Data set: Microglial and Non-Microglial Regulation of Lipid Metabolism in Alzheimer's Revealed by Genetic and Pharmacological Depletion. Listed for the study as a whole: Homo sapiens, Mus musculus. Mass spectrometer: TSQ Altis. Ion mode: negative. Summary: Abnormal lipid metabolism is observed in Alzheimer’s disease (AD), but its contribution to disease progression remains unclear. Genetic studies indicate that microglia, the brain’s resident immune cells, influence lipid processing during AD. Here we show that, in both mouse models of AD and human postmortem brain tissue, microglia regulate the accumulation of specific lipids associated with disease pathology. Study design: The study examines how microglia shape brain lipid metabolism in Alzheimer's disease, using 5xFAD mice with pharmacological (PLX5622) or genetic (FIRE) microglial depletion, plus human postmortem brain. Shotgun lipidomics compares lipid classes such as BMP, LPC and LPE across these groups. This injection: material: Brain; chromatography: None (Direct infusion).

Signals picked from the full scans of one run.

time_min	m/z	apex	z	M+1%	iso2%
0.47	621.2	7.4e4	-	-	-
0.47	901.3	7.2e4	-	-	-
0.47	871.5	6.9e4	-	-	-
0.47	624.1	5.6e4	-	-	-
0.47	985.8	5.3e4	-	-	-
0.48	816.5	1.5e5	-	-	-
0.48	810.0	1.4e5	-	-	-
0.48	760.6	1.1e5	-	-	-
0.48	671.5	7.2e4	-	-	-
0.48	636.6	7.2e4	-	-	-
0.48	669.3	7.0e4	-	-	-
0.48	961.4	6.5e4	-	-	-
0.48	892.0	6.2e4	-	-	-
0.48	996.9	5.3e4	-	-	-
0.48	829.5	5.3e4	-	-	-
0.48	944.3	5.2e4	-	-	-
0.48	963.3	4.9e4	-	-	-
0.48	946.0	4.9e4	1	70	-
0.48	953.7	4.4e4	-	-	-
0.49	702.2	8.8e4	-	-	-
0.49	758.2	8.4e4	-	-	-
0.49	785.8	7.1e4	-	-	-
0.49	869.6	6.8e4	-	-	-
0.49	897.5	6.4e4	-	-	-
0.49	756.3	6.4e4	-	-	-
0.49	918.0	6.1e4	-	-	-
0.49	617.3	6.0e4	-	-	-
0.49	970.5	5.0e4	-	-	-
0.49	910.0	4.5e4	-	-	-
0.51	758.6	1.0e5	-	-	-
0.51	721.7	9.6e4	-	-	-
0.51	695.1	9.4e4	-	-	-
0.51	610.1	8.4e4	-	-	-
0.51	880.6	8.2e4	-	-	-
0.51	781.7	8.0e4	-	-	-
0.51	634.9	7.3e4	-	-	-
0.51	683.7	6.8e4	-	-	-
0.51	713.8	6.1e4	-	-	-
0.51	663.1	5.8e4	-	-	-
0.51	964.2	5.7e4	1	78	-
0.52	754.2	1.3e5	-	-	-
0.52	705.0	8.7e4	-	-	-
0.52	652.3	6.2e4	-	-	-
0.52	955.3	4.7e4	-	-	-
0.52	936.7	4.4e4	-	-	-
0.52	998.9	3.6e4	-	-	-
0.53	808.8	1.0e5	-	-	-
0.53	711.1	1.0e5	-	-	-
0.53	793.3	1.0e5	-	-	-
0.53	868.1	9.3e4	-	-	-
0.53	681.3	9.1e4	-	-	-
0.53	821.7	9.1e4	-	-	-
0.53	702.8	9.0e4	-	-	-
0.53	831.5	8.9e4	-	-	-
0.53	850.8	8.3e4	1	78	-
0.53	628.1	7.4e4	-	-	-
0.53	614.1	7.0e4	-	-	-
0.53	667.1	6.6e4	-	-	-
0.53	940.7	6.4e4	-	-	-
0.53	914.6	6.3e4	-	-	-
0.53	913.3	6.3e4	-	-	-
0.53	919.2	5.4e4	-	-	-
0.53	931.1	5.2e4	-	-	-
0.53	958.1	5.0e4	-	-	-
0.55	619.8	7.5e4	-	-	-
0.55	618.2	7.0e4	-	-	-
0.55	631.5	5.8e4	-	-	-
0.55	967.2	5.7e4	-	-	-
0.55	949.5	5.0e4	-	-	-
0.56	744.1	1.0e5	-	-	-
0.56	714.8	8.5e4	-	-	-
0.56	724.8	7.9e4	-	-	-
0.56	608.8	7.6e4	-	-	-
0.56	904.1	7.0e4	1	60	-
0.56	691.3	6.8e4	-	-	-
0.56	906.7	6.5e4	-	-	-
0.56	940.3	5.5e4	-	-	-
0.56	981.4	5.1e4	1	97	-
0.56	960.1	5.1e4	-	-	-
0.56	954.7	4.9e4	-	-	-
0.56	909.1	4.2e4	-	-	-
0.57	670.2	7.8e4	-	-	-
0.57	877.1	7.3e4	-	-	-
0.57	627.5	7.3e4	-	-	-
0.57	645.6	6.9e4	-	-	-
0.57	826.1	6.8e4	-	-	-
0.57	998.7	6.1e4	1	87	-
0.57	942.5	5.6e4	-	-	-
0.57	925.3	5.3e4	1	85	-
0.57	899.4	4.9e4	-	-	-
0.57	988.0	4.5e4	-	-	-
0.59	765.0	1.2e5	-	-	-
0.59	887.5	9.0e4	-	-	-
0.59	787.3	8.5e4	-	-	-
0.59	735.4	8.3e4	-	-	-
0.59	759.7	8.2e4	-	-	-
0.59	654.8	8.1e4	-	-	-
0.59	932.5	7.8e4	-	-	-
0.59	646.8	7.5e4	-	-	-
0.59	692.8	7.1e4	-	-	-
0.59	669.7	6.4e4	-	-	-
0.59	977.0	5.7e4	-	-	-
0.59	867.3	5.4e4	-	-	-
0.59	990.8	3.7e4	-	-	-
0.59	913.7	3.6e4	-	-	-
0.60	740.4	9.5e4	-	-	-
0.60	666.9	8.4e4	-	-	-
0.60	975.3	8.3e4	-	-	-
0.60	869.1	8.1e4	-	-	-
0.60	639.6	8.0e4	-	-	-
0.60	634.6	7.7e4	-	-	-
0.60	801.0	7.3e4	-	-	-
0.60	707.0	7.1e4	-	-	-
0.60	980.8	6.8e4	1	72	-
0.60	881.0	6.4e4	-	-	-
0.60	901.8	5.1e4	-	-	-
0.60	929.4	4.8e4	-	-	-
0.60	939.1	4.1e4	-	-	-
0.60	912.1	3.4e4	-	-	-
0.61	698.5	8.6e4	-	-	-
0.61	802.0	8.5e4	-	-	-
0.61	986.8	7.7e4	-	-	-
0.61	636.8	7.4e4	-	-	-
0.61	657.1	7.2e4	-	-	-
0.61	631.8	6.9e4	-	-	-
0.61	909.6	6.9e4	-	-	-
0.61	940.0	6.8e4	-	-	-
0.61	717.4	6.4e4	-	-	-
0.61	626.0	6.4e4	-	-	-
0.61	826.8	6.2e4	-	-	-
0.61	946.5	6.1e4	-	-	-
0.61	963.7	5.7e4	-	-	-
0.61	972.4	5.3e4	1	96	-
0.61	996.1	3.8e4	-	-	-
0.63	809.5	1.0e5	-	-	-
0.63	785.3	8.6e4	-	-	-
0.63	879.3	7.8e4	-	-	-
0.63	830.2	7.6e4	-	-	-
0.63	652.7	7.6e4	-	-	-
0.63	783.0	7.6e4	-	-	-
0.63	674.1	7.4e4	-	-	-
0.63	743.2	6.4e4	-	-	-
0.63	705.3	6.3e4	-	-	-
0.63	621.5	6.3e4	-	-	-
0.63	893.8	6.0e4	-	-	-
0.63	873.9	5.9e4	-	-	-
0.63	905.4	5.9e4	-	-	-
0.63	618.5	5.8e4	-	-	-
0.63	932.1	5.4e4	-	-	-
0.63	957.7	5.0e4	1	65	-
0.63	934.2	4.3e4	-	-	-
0.63	892.8	4.0e4	-	-	-
0.64	624.6	9.8e4	-	-	-
0.64	706.3	8.4e4	-	-	-
0.64	800.1	8.2e4	-	-	-
0.64	831.8	6.9e4	-	-	-
0.64	868.4	5.6e4	-	-	-
0.64	898.8	5.2e4	-	-	-
0.64	931.0	4.6e4	-	-	-
0.64	955.8	4.4e4	-	-	-
0.65	640.7	8.7e4	-	-	-
0.65	676.8	8.1e4	-	-	-
0.65	612.3	7.2e4	-	-	-
0.65	872.5	6.8e4	-	-	-
0.65	943.9	6.7e4	-	-	-
0.65	820.9	6.0e4	-	-	-
0.65	870.1	6.0e4	-	-	-
0.65	957.1	4.8e4	-	-	-
0.65	643.4	4.8e4	-	-	-
0.65	983.6	4.5e4	-	-	-
0.67	693.7	1.1e5	-	-	-
0.67	902.5	7.8e4	1	81	-
0.67	904.5	6.2e4	-	-	-
0.67	677.3	6.1e4	-	-	-
0.67	917.3	5.8e4	-	-	-
0.67	897.7	5.5e4	-	-	-
0.67	995.7	4.8e4	-	-	-
0.67	977.8	4.7e4	-	-	-
0.68	682.4	9.0e4	-	-	-
0.68	660.3	8.8e4	-	-	-
0.68	605.4	8.1e4	-	-	-
0.68	663.3	7.6e4	-	-	-
0.68	927.1	7.0e4	-	-	-
0.68	656.7	6.5e4	-	-	-
0.68	636.2	6.1e4	-	-	-
0.68	916.4	6.1e4	-	-	-
0.68	652.6	5.8e4	-	-	-
0.68	993.5	4.6e4	-	-	-
0.68	672.7	4.5e4	-	-	-
0.69	783.5	1.0e5	-	-	-
0.69	701.5	9.6e4	-	-	-
0.69	725.7	9.4e4	-	-	-
0.69	799.6	7.3e4	-	-	-
0.69	815.6	7.0e4	-	-	-
0.69	668.6	5.4e4	-	-	-
0.69	947.8	3.5e4	-	-	-
0.71	760.2	9.4e4	-	-	-
0.71	756.0	7.5e4	-	-	-
0.71	629.0	7.4e4	-	-	-
0.71	625.1	7.0e4	-	-	-
